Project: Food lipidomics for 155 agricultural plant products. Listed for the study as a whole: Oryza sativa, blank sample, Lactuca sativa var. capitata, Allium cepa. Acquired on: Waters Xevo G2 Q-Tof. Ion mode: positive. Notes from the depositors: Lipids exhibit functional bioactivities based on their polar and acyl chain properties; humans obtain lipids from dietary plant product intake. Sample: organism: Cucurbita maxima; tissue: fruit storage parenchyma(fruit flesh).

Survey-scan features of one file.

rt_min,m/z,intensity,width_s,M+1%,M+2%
13.76,103.956,4.3e2,3,-,-
13.76,118.087,3.7e2,1,-,-
13.77,171.151,3.5e2,2,-,-
13.77,258.122,2.4e2,4,-,-
13.78,129.100,3.1e2,2,-,-
13.80,103.958,6.3e2,2,-,-
13.80,171.148,4.8e2,2,-,-
13.82,155.977,4.0e2,5,-,-
13.83,170.129,5.0e2,2,-,-
13.83,103.956,4.2e2,2,-,-
13.83,188.962,1.0e3,2,-,-
13.85,688.497,2.4e2,3,-,-
13.85,118.089,2.5e2,2,-,-
13.86,105.955,3.3e2,2,-,-
13.86,195.125,4.1e2,1,-,-
13.87,197.003,7.6e2,10,-,-
13.87,690.520,2.5e2,2,-,-
13.87,215.023,2.4e2,2,-,-
13.88,103.952,4.7e2,2,-,-
13.88,207.159,3.3e2,3,-,-
13.89,170.131,3.9e2,3,-,-
13.89,171.153,3.0e2,2,-,-
13.90,188.962,8.2e2,3,-,-
13.92,182.985,3.1e2,4,-,-
13.92,147.932,1.0e3,8,-,-
13.94,688.483,2.8e2,3,-,-
13.95,149.932,8.4e2,11,-,-
13.96,188.959,8.0e2,7,-,-
13.97,103.957,4.5e2,3,-,-
13.97,195.122,2.3e2,2,-,-
13.98,171.150,2.6e2,1,-,-
13.98,139.051,2.5e2,2,-,-
13.99,155.973,4.8e2,2,-,-
13.99,241.196,2.8e2,2,-,-
13.99,258.119,3.1e2,3,-,-
14.01,171.145,2.9e2,2,-,-
14.02,182.986,4.5e2,2,-,-
14.02,146.982,1.1e3,19,-,-
14.02,130.052,4.8e2,2,-,-
14.02,710.474,2.6e2,1,-,-
14.03,105.955,2.4e2,3,-,-
14.04,118.087,3.5e2,2,-,-
14.04,689.498,2.8e2,1,-,-
14.04,129.103,6.2e2,2,-,-
14.06,155.970,3.8e2,1,-,-
14.06,188.958,9.2e2,2,-,-
14.08,153.127,2.6e2,3,-,-
14.08,155.974,4.0e2,4,-,-
14.08,146.978,8.7e2,2,-,-
14.09,182.984,4.5e2,3,-,-
14.09,688.475,3.9e2,2,-,-
14.09,139.046,2.9e2,4,-,-
14.10,190.964,4.9e2,5,-,-
14.10,171.148,4.6e2,1,-,-
14.11,170.131,4.9e2,5,-,-
14.11,129.105,3.0e2,3,-,-
14.11,241.205,2.8e2,2,-,-
14.12,155.978,3.3e2,3,-,-
14.14,196.999,7.2e2,4,-,-
14.14,170.128,6.9e2,2,-,-
14.15,103.952,2.8e2,2,-,-
14.15,712.479,2.5e2,2,-,-
14.16,207.156,2.6e2,2,-,-
14.18,190.959,8.1e2,5,-,-
14.18,207.161,4.2e2,2,-,-
14.18,177.051,2.7e2,3,-,-
14.19,188.958,8.2e2,7,-,-
14.22,170.122,4.9e2,2,-,-
14.23,103.958,3.8e2,2,-,-
14.24,131.104,2.7e2,1,-,-
14.25,188.961,8.9e2,1,-,-
14.25,155.973,2.8e2,5,-,-
14.26,190.961,7.2e2,2,-,-
14.27,197.001,7.3e2,5,-,-
14.28,188.955,7.9e2,3,-,-
14.29,171.150,4.5e2,5,-,-
14.32,688.478,3.1e2,2,-,-
14.33,155.975,3.4e2,6,-,-
14.33,118.087,2.8e2,3,-,-
14.34,188.959,9.4e2,4,-,-
14.34,216.027,2.6e2,3,-,-
14.35,170.125,4.1e2,3,-,-
14.35,190.959,8.3e2,5,-,-
14.35,258.113,3.0e2,2,-,-
14.36,149.932,8.8e2,10,-,-
14.36,170.128,5.9e2,4,-,-
14.36,391.296,2.5e2,2,-,-
14.36,241.207,4.6e2,1,-,-
14.37,147.938,4.5e2,2,-,-
14.38,171.152,4.1e2,1,-,-
14.38,170.132,4.9e2,2,-,-
14.38,169.090,2.7e2,1,-,-
14.39,169.085,2.4e2,1,-,-
14.41,103.957,3.2e2,2,-,-
14.41,146.982,8.3e2,7,17,-
14.42,197.038,2.7e2,1,-,-
14.42,170.130,3.9e2,2,-,-
14.43,118.087,3.0e2,3,-,-
14.43,241.206,2.5e2,3,-,-
14.43,241.706,2.6e2,2,-,-
14.48,118.091,4.0e2,1,-,-
